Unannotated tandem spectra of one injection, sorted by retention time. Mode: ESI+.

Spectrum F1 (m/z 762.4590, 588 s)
762.4594	100
512.1584	5
745.4199	5
246.1527	4
387.1423	4
651.3111	4
705.2395	4
233.1896	4
467.0732	4
465.2707	3

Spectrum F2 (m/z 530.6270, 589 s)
371.1574	100
482.3073	92
486.7871	90
508.8011	67
358.9579	66
530.6341	65
464.2033	65
489.3041	59
275.8414	53
475.2082	53

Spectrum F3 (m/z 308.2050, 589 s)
308.2017	100
133.1071	74
109.1055	71
277.1057	60
264.1815	44
183.0890	36
162.1429	33
98.9841	33
251.1736	32
272.3295	28

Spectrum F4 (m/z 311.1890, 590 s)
294.1405	100
279.1193	79
295.1585	51
214.0814	46
265.1129	44
251.1010	41
181.1051	28
121.0965	26
212.1404	24
81.0726	23

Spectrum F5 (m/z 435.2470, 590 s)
377.2308	100
363.7520	31
241.1707	21
395.2197	18
279.1492	17
280.1645	16
407.3036	15
288.1633	15
378.2361	15
224.9116	13

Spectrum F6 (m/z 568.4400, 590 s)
370.7491	100
330.2420	97
156.1121	79
156.1033	61
375.1940	61
480.4265	57
315.1940	56
406.3801	56
256.1820	53
552.3395	53

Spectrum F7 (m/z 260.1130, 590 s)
245.1237	100
246.1470	24
231.1226	18
219.1153	13
244.1210	12
205.0992	11
218.1124	9
219.1279	9
258.1274	8
230.1036	8

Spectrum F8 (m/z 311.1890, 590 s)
294.1449	100
279.1180	38
265.1060	24
167.0739	22
238.0767	21
279.1068	18
251.0913	17
133.0792	15
294.2229	13
215.1345	13

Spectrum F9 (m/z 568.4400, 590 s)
156.0980	100
536.8145	98
371.1463	94
530.4141	90
168.0709	88
498.1319	71
332.0683	67
246.0800	65
286.2119	65
302.7155	63

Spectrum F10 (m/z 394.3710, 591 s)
308.3291	100
308.3415	90
226.2568	52
309.3331	17
268.9915	15
353.1736	12
365.2315	11
70.0820	11
226.2425	10
294.3109	10

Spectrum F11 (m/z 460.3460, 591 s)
151.0391	100
100.1125	45
361.2684	13
319.1675	13
346.6744	12
259.1508	9
261.0914	9
305.1757	8
277.1472	7
81.0752	7

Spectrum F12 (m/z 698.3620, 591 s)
270.2217	100
353.1165	100
513.7841	83
124.0412	68
584.3907	63
450.7682	54
555.1957	51
616.1733	51
616.3300	51
620.4571	51

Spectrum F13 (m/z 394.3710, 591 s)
308.3314	100
226.2519	38
309.3369	25
308.3441	24
353.1733	12
184.0787	9
154.0933	8
97.1048	8
312.3246	8
377.1321	6

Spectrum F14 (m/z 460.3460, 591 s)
151.0387	100
100.1125	35
361.2739	16
149.0234	7
329.9978	7
361.2845	6
83.0937	6
379.1902	5
152.0473	5
285.0120	4

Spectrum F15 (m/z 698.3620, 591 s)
698.3707	100
657.3896	3
267.1397	3
405.9652	3
677.3755	3
481.6694	3
573.3865	3
616.1826	2
437.9791	2
665.3955	2

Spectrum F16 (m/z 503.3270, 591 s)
405.0829	100
400.3411	97
381.1227	79
457.2952	70
334.1877	70
422.1443	68
301.1752	62
200.1171	61
485.3505	56
419.7341	53

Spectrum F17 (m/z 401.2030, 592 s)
343.2025	100
361.2518	79
146.9656	63
302.2160	59
133.1048	54
361.1686	49
154.0926	46
231.1200	43
242.0342	41
147.1264	40

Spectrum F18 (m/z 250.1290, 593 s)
221.1187	100
234.1307	39
208.1095	29
220.1075	28
235.1347	27
220.1232	23
222.1191	15
206.1031	14
209.1298	14
209.1056	13

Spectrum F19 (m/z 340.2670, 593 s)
298.2236	100
243.0687	95
129.9967	82
161.0488	75
238.1560	67
282.1466	67
240.0904	60
201.1600	55
193.1124	51
209.1021	51

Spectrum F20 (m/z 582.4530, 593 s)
170.1182	100
429.3133	45
244.1585	45
313.2799	41
500.3822	39
326.2379	30
461.2398	29
482.3794	26
541.3178	25
319.2250	21

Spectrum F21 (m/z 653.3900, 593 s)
653.3854	100
347.1664	72
184.0692	70
184.0783	45
567.9243	38
440.3214	28
461.3361	28
635.4602	26
568.2435	25
228.9959	20

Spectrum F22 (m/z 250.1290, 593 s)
221.1196	100
235.1358	33
207.1034	25
208.1129	25
235.0662	21
222.1263	18
138.0763	17
220.1171	16
236.1490	15
220.1069	13

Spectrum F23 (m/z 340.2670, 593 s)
300.2255	100
301.0761	44
218.0985	43
284.0576	28
181.1015	26
207.1041	23
167.0725	22
260.7575	21
145.0032	21
121.1038	19

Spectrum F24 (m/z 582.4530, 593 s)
170.1196	100
449.3531	88
313.2744	87
314.2838	82
344.2375	71
326.2313	69
349.6606	67
548.3374	64
463.2784	44
522.5803	44

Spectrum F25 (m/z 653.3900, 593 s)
653.3970	100
184.0755	26
617.3030	18
377.0945	17
185.0793	16
177.1158	16
347.1679	16
614.1302	15
184.0663	14
610.2612	13

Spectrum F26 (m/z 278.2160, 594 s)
201.0473	100
173.0532	4
93.0718	2
173.0610	2
95.0511	2
202.0505	2
248.1525	2
263.1285	2
222.1363	1
95.0934	1

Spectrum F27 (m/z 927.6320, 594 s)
927.6232	100
289.0955	6
89.0622	5
521.2154	4
587.4180	3
578.2811	3
457.4130	3
906.4993	3
906.9786	3
920.5283	3

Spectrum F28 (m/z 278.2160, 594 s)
201.0465	100
93.0691	3
95.0504	2
121.0972	2
95.0854	2
149.1366	2
107.0879	2
67.0599	2
220.1119	1
223.1357	1

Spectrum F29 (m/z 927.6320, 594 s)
927.6218	100
883.5093	4
125.1002	3
760.4186	3
867.1202	3
380.1776	3
696.8970	3
846.9193	3
882.4297	2
571.8326	2

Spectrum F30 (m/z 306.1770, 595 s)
266.2469	100
204.9209	85
274.1492	72
155.0915	50
278.2004	49
123.0816	45
263.1797	36
105.0730	33
288.2759	32
262.1613	31

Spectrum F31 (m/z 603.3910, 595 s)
542.4139	100
505.3411	63
371.1707	60
566.6514	59
336.0951	53
234.0889	50
251.1781	50
297.2512	50
149.0134	46
533.4019	44

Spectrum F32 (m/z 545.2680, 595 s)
377.2436	100
504.3330	88
431.1971	73
105.0772	71
330.2228	49
527.3010	49
103.0406	46
423.2007	44
173.1209	43
282.1907	36

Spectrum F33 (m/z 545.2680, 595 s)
333.2070	100
405.2341	84
427.2002	61
271.1801	59
299.1651	52
377.2216	52
439.7778	52
161.1428	48
419.2907	45
527.3768	45

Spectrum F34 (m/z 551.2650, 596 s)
381.1752	100
238.1184	79
511.3161	64
533.2155	58
439.2226	54
209.1907	53
265.1819	46
175.1239	43
445.4431	39
428.2869	37

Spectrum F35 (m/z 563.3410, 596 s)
503.2365	100
521.3390	89
337.2433	88
123.0867	71
383.1877	70
393.1140	70
522.3260	70
523.3458	68
173.1406	66
266.2802	66

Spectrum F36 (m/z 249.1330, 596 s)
220.1247	100
205.1071	76
220.1112	51
234.1332	51
220.1330	45
235.1358	45
221.1193	42
179.0852	41
193.0980	41
221.1354	32

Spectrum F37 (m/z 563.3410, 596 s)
365.2103	100
179.1136	80
522.3243	78
464.2308	69
162.0851	59
283.1218	59
80.0597	57
314.2123	54
145.0662	53
285.9770	50

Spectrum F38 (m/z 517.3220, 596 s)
109.1109	100
477.3016	67
345.6847	61
418.3540	61
430.3733	60
477.2284	58
117.0876	55
282.1511	54
343.2626	51
455.3173	51

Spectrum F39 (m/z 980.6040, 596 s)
980.5939	100
964.5800	12
964.5503	9
225.1256	8
963.5597	7
843.7136	7
682.4218	7
341.0288	6
940.5789	6
975.8398	5

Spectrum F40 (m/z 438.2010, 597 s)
227.2090	100
227.1938	24
415.7869	24
375.7491	17
161.9761	13
340.3628	13
371.1648	11
100.1182	11
353.3119	11
397.2379	10

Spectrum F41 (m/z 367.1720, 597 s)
142.9627	100
123.1166	52
251.1715	50
327.2103	42
295.1828	39
349.2115	39
161.0539	39
197.1340	39
123.0895	37
150.0912	37

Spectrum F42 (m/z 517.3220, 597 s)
459.3675	100
305.1737	88
474.3694	58
461.2800	53
89.0667	47
333.1783	47
476.1503	44
384.3680	40
324.3349	35
499.3504	35

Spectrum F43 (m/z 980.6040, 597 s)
980.5948	100
133.0838	11
354.2301	10
373.2238	10
963.5535	9
963.5870	9
964.5782	8
225.1305	7
105.0700	5
309.1999	5

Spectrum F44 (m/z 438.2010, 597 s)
227.2001	100
89.0640	15
357.1532	12
357.6783	12
183.0387	9
228.2078	8
357.1751	8
105.0703	8
420.2484	7
219.1733	7

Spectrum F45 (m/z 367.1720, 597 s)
163.0796	100
251.1539	75
327.1769	73
325.2283	70
326.2310	68
213.1276	67
327.2361	65
173.0980	63
243.1022	63
239.1346	55

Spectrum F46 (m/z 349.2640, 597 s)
291.1390	100
305.2115	68
215.1613	58
309.2430	48
179.1491	44
267.1091	43
309.2239	41
208.2139	41
309.2539	36
167.0207	35

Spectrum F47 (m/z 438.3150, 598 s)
227.2012	100
339.1607	23
395.1642	14
317.1619	13
202.1737	11
317.1850	10
228.2070	9
189.1307	8
85.1046	7
380.2175	7

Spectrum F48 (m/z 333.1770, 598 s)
143.0865	100
171.1178	34
171.0823	34
157.1026	27
213.1667	18
241.1659	16
129.0764	10
187.1115	8
213.1609	8
119.0838	8

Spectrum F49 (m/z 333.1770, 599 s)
143.0843	100
171.0805	55
157.1033	51
143.0931	35
144.0893	25
171.1205	24
213.1586	20
91.0549	15
173.0966	14
172.0826	13

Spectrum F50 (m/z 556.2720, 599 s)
539.4127	100
103.0401	81
385.2644	56
393.2822	53
453.8773	45
460.4380	44
133.0806	42
221.1529	36
516.2671	36
124.0790	34

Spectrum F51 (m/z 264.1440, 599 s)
221.1226	100
249.1486	29
222.1208	22
222.1312	19
208.1178	17
250.0801	12
234.1331	10
192.0553	10
206.0979	10
235.1470	9

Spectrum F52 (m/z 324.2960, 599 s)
109.1043	100
158.1222	92
318.0773	67
135.1189	62
136.9910	61
240.1969	59
137.1307	52
283.2102	49
229.0824	41
308.1601	41

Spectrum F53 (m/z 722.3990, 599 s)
548.2979	100
548.7959	85
184.0782	45
681.3221	24
372.1624	24
281.1104	22
331.1884	20
406.2340	18
89.0620	17
552.3016	16

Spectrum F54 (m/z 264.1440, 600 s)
221.1220	100
222.1223	23
249.1489	20
222.1381	19
208.1236	13
248.1469	12
235.1328	11
234.1326	11
206.1058	10
223.1504	9

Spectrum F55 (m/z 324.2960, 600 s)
307.1499	100
138.0237	47
156.0995	36
283.2241	34
251.1402	31
128.1053	24
158.0968	24
110.1035	24
255.0688	24
308.1564	24

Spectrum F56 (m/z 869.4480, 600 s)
869.4464	100
698.3729	3
608.3401	3
163.1583	3
171.1071	3
714.3214	2
834.4567	2
483.9942	2
604.4590	2
462.2412	2

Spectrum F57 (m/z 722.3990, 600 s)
548.2963	100
548.7979	68
549.3170	40
722.4047	24
682.3387	22
549.2946	20
568.3256	17
681.3216	11
184.0750	9
621.9616	8

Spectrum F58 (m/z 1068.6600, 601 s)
1068.6484	100
1051.6323	9
1052.6136	7
637.3625	4
160.1169	2
720.3436	2
485.3168	2
592.8181	2
251.1516	2
720.3721	2

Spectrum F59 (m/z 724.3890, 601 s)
724.3992	100
611.3143	1
608.6646	1
133.0844	1
548.7945	1
541.2799	1
507.2910	1

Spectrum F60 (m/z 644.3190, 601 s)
622.8069	100
622.3182	85
105.0714	81
133.0848	53
154.0827	49
442.2486	43
343.2197	42
614.8295	38
471.3932	34
445.7934	32

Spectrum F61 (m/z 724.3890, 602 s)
133.0914	100
548.8195	87
608.3506	87
670.6675	87
133.0836	79
592.3921	71
102.0690	63
146.0960	63
720.1627	60

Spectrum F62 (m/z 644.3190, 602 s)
105.0720	100
622.3167	72
614.8337	57
615.3398	50
133.0900	48
133.0836	35
603.3888	28
80.0315	28
616.2945	28
449.9477	26

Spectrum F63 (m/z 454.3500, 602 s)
372.1691	100
89.0605	57
133.0864	43
371.1556	21
373.1658	21
373.1512	15
373.1762	10
377.1599	8
117.0919	6
107.0860	5

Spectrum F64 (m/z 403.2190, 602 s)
318.1810	100
147.0421	33
319.1932	13
324.3015	5
375.2462	5
203.1045	4
343.2319	4
79.0579	3
204.1169	3
135.0877	3

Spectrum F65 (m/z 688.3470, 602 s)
666.3489	100
297.0521	63
133.0854	62
371.1575	58
648.2816	55
648.2492	54
666.8422	52
652.4670	47
658.3684	46
626.3522	41

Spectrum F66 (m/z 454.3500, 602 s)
372.1678	100
133.0871	41
371.1619	28
89.0622	26
373.1725	24
89.0572	18
71.0852	15
373.1555	15
371.1793	12
107.0853	11

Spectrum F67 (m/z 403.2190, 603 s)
318.1812	100
147.0433	78
204.1135	31
319.1869	23
265.1077	14
375.2612	10
203.1449	8
403.2132	8
363.1816	7
386.3897	7

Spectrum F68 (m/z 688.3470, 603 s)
371.1668	100
562.2429	60
311.2826	51
626.3550	51
117.0954	44
494.3045	41
563.3509	32
372.1734	32
358.1833	30
444.2064	29

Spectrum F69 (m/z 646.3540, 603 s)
505.3542	100
603.3282	55
604.3490	16
523.3685	15
604.3255	15
506.3546	11
521.1880	8
120.9669	5
135.0836	5
483.3682	5

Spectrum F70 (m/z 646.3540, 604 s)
603.3305	100
505.3543	41
646.3560	33
604.3228	32
506.3656	16
97.0711	15
506.3461	14
505.3410	14
385.1593	12
236.1748	11

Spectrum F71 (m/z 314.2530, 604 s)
314.2553	100
189.1196	24
212.2035	21
160.0786	17
185.1144	17
121.1030	15
271.0605	15
81.0716	14
111.1230	14
145.0980	14

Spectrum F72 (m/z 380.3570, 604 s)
298.3098	100
298.3213	27
299.3195	14
165.1345	7
340.2248	6
142.9383	6
299.3077	5
148.1222	5
234.1225	4
291.2653	4

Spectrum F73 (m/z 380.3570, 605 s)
298.3094	100
193.2026	21
263.0159	19
299.3128	18
307.7095	17
339.1917	14
341.2031	14
139.0795	12
317.1848	12
91.0587	11

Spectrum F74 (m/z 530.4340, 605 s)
512.4468	100
513.4496	21
366.1537	5
366.1633	2
512.4860	2
366.1316	2
490.1977	2
371.1733	1
347.1550	1

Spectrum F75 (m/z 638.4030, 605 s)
184.0737	100
638.3942	22
281.2183	10
457.3217	7
495.0810	6
566.2380	6
379.2287	6
611.8287	5
439.2527	5
162.0811	5

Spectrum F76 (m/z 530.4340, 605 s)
512.4482	100
513.4510	27
365.1530	4
367.1558	3
367.1422	2
366.1463	1
426.2258	1
459.4277	1
495.4458	1
356.1596	1

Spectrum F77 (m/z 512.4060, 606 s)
133.0891	100
89.0587	50
390.1865	32
177.1138	22
229.0930	22
386.3493	21
484.2330	20
335.2689	19
494.4297	18
422.6599	17

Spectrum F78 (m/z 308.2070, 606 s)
308.2069	100
183.0905	45
159.1189	42
259.2406	32
107.0878	27
131.0882	26
236.1524	25
159.0900	25
147.1198	24
170.0083	24

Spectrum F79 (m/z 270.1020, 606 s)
227.0740	100
171.1016	90
185.1198	51
241.1064	48
241.0950	33
186.1317	26
199.1248	25
193.1100	24
171.1210	21
170.0948	21

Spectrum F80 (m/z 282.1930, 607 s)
282.1912	100
264.1726	72
242.2523	51
134.0998	41
225.1526	40
239.1706	36
103.0606	33
185.1207	32
267.1115	31
210.1299	28

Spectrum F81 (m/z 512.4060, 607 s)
133.0835	100
89.0638	62
137.0707	57
371.1642	57
472.3306	55
89.0579	54
304.1969	51
364.2728	51
177.1153	40
432.1005	40

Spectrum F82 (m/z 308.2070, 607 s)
107.0835	100
259.2555	77
267.2513	77
157.0627	61
251.1658	54
264.1813	54
109.1042	52
95.0856	48
223.1461	46
84.0774	45

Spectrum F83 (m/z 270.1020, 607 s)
227.0679	100
170.1039	86
214.0844	86
199.1344	81
170.0943	75
155.0836	74
214.0761	66
242.1121	66
184.1154	61
93.0563	58

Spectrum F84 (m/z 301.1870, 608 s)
133.1024	100
131.0869	29
173.1353	26
117.0722	13
105.0717	10
109.1032	9
199.1532	6
159.1156	4
118.0785	4
185.1392	4

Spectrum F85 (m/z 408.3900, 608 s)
322.3474	100
240.2683	16
323.3508	14
241.2733	7
310.2800	4
323.3633	3
276.8165	3
232.9357	3
305.2445	3
241.2849	2

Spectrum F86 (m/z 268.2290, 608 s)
171.0821	100
213.1265	77
186.1863	55
171.0933	17
171.1129	14
145.1037	12
169.1087	12
224.1075	12
98.9858	11
198.0989	11

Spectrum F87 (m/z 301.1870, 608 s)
133.1020	100
131.0867	30
91.0565	13
173.1312	12
134.1054	11
105.0722	8
95.0876	8
109.0992	8
173.1406	7
147.1212	7

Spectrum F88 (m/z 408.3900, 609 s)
322.3493	100
323.3562	27
240.2714	17
241.2722	5
81.0716	4
367.2480	4
326.3362	3
217.2067	3
203.1820	3
183.0679	3

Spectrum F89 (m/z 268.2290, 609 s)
171.0813	100
213.1253	86
213.1344	44
186.1822	42
143.0894	31
186.1973	28
170.1064	17
181.0935	9
171.1024	9
211.1109	9

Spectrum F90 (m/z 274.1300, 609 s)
182.0980	100
105.0712	37
259.1371	13
245.1368	8
197.1271	8
180.0864	8
183.1015	7
260.1517	7
259.1484	6
196.1170	5

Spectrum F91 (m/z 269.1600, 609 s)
171.0826	100
213.1268	82
172.0831	17
211.1101	14
143.0861	14
185.1307	11
172.0915	11
227.1369	10
170.1034	10
148.0769	9

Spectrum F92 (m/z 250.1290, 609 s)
207.1045	100
235.1419	50
208.1123	30
235.1315	22
221.1140	18
167.0922	17
194.1022	15
149.0361	14
220.1166	13
194.0939	13

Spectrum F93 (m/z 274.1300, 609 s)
182.0995	100
105.0731	18
105.0662	12
259.1367	9
196.1068	5
183.1051	5
93.0568	5
219.1153	5
218.1074	4
118.0695	4

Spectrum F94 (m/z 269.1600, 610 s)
171.0807	100
213.1264	40
213.1398	18
143.0844	13
185.1263	10
171.1056	10
214.1353	10
211.1177	8
227.1443	7
188.1161	7

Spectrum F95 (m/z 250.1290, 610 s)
207.1062	100
235.1379	72
221.1304	35
222.1285	27
206.0985	26
194.0997	24
250.1273	23
208.1096	18
166.1305	16
195.1034	15

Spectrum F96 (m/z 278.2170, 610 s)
201.0471	100
235.1342	3
173.0582	3
249.1482	2
236.1437	2
222.1342	2
173.0457	2
263.0718	1
202.0618	1
149.1394	1

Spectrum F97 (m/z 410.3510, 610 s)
371.1549	100
327.0793	92
328.0812	44
371.1771	37
212.1594	27
189.1648	21
96.0870	20
108.0851	18
163.1511	18
121.1009	18

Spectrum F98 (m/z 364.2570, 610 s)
262.2154	100
324.2355	36
346.2852	17
280.2266	16
136.1260	10
346.2719	9
364.2622	9
108.0843	8
166.1627	8
347.2640	7

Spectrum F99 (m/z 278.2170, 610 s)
201.0467	100
249.1482	6
235.1432	4
173.0527	3
248.1455	2
220.1170	2
121.1123	2
235.1305	2
222.1281	2
263.1680	2

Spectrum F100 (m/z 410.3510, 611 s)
371.1668	100
327.0895	79
327.0745	71
113.0689	34
137.1402	20
330.1543	18
119.0933	16
135.1198	15
253.1316	15
163.1526	14

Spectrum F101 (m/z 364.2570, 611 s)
262.2238	100
262.2114	86
280.2288	58
166.1589	36
346.2760	17
263.2188	16
96.0786	16
318.3266	13
261.2257	12
108.0911	11

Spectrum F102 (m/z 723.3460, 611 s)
587.3459	100
403.2378	98
149.0279	80
210.0891	78
678.4937	76
541.3391	74
565.3571	67
706.3556	67
332.1624	65
284.2248	61

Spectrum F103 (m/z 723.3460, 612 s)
666.4119	100
337.2435	74
612.1824	54
678.4331	50
388.1870	47
342.1982	43
701.8257	43
339.1733	41
427.3887	41
578.3298	41

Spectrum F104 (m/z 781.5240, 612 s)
781.5281	100
236.0655	4
519.6107	3
653.1289	2
145.0625	2
545.7764	2
682.2859	2
507.4095	2
420.4021	2
538.4956	2

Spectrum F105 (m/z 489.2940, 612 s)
366.1516	100
367.1446	76
358.3419	51
329.9168	45
366.1679	37
472.3582	35
366.1355	31
241.1688	30
240.2674	28
401.2552	28

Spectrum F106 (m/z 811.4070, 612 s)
811.4156	100
467.2018	5
522.2148	4
703.2634	3
712.1913	3
796.2859	3
629.8935	2
687.9166	2
687.6772	2
167.0374	2

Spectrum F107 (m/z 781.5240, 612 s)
781.5220	100
420.2562	5
641.4528	5
306.8565	4
439.2143	4
483.1946	4
369.2018	3
596.7936	3
471.1100	3
763.5879	3

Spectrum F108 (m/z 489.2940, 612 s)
366.1535	100
429.2748	36
117.0368	33
389.1078	31
428.3540	30
220.9698	26
263.1742	25
365.1368	22
448.2425	22
373.3431	21

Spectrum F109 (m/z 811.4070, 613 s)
811.4066	100
707.4041	5
467.2155	5
748.4120	4
483.1769	4
730.0328	3
795.1096	3
320.2535	3
755.2513	3
719.9951	3

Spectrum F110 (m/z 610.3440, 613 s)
467.2030	100
455.2443	71
150.0960	65
301.0843	65
456.2510	64
437.2455	63
540.2318	58
524.2480	55
431.1160	54
424.2334	51

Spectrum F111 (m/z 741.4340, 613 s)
741.4415	100
485.1244	7
467.2394	4
87.0543	3
719.8185	3
182.0530	3
367.1902	2
297.2349	2
205.0631	2
385.2540	2

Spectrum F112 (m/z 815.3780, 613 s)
467.2097	100
468.2100	16
512.3278	12
797.5649	9
703.3068	8
748.4315	7
775.4642	6
793.1020	6
546.9092	6
442.3569	5

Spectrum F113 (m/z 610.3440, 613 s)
592.3806	100
469.2228	64
570.2983	63
501.2901	60
288.2751	51
484.2449	50
533.3255	49
371.1879	47
373.2115	47
141.8946	45

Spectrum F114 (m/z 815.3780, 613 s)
467.2049	100
815.3871	95
468.2049	16
468.2251	11
355.0941	9
696.9888	7
733.2770	6
775.3937	6
663.2075	5
733.4292	5

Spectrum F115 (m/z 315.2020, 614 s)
193.1294	100
193.1180	66
135.1226	64
189.0977	31
233.1637	25
227.0069	25
147.1121	21
231.1357	21
233.1491	21
217.1261	19

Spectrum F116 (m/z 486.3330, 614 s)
365.1487	100
220.9708	79
202.9626	50
388.3331	20
405.2349	15
166.1036	15
399.2923	15
89.0676	14
341.2517	14
371.1520	13

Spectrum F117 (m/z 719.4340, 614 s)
371.1563	100
371.1774	83
607.3741	54
370.8967	51
591.3693	45
480.2196	39
661.2579	37
599.8086	32
224.0767	30
478.1491	29

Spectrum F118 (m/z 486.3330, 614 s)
365.1491	100
220.9747	18
202.9600	14
371.1528	12
89.0603	7
486.3344	6
220.9826	6
259.1454	6
71.0860	6
187.1598	5

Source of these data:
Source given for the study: cover crops
Preparation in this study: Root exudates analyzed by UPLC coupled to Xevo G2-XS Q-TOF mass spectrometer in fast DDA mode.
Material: root exudate
Title: CoverCrop RootExudates LCMS/MS DDA
MassIVE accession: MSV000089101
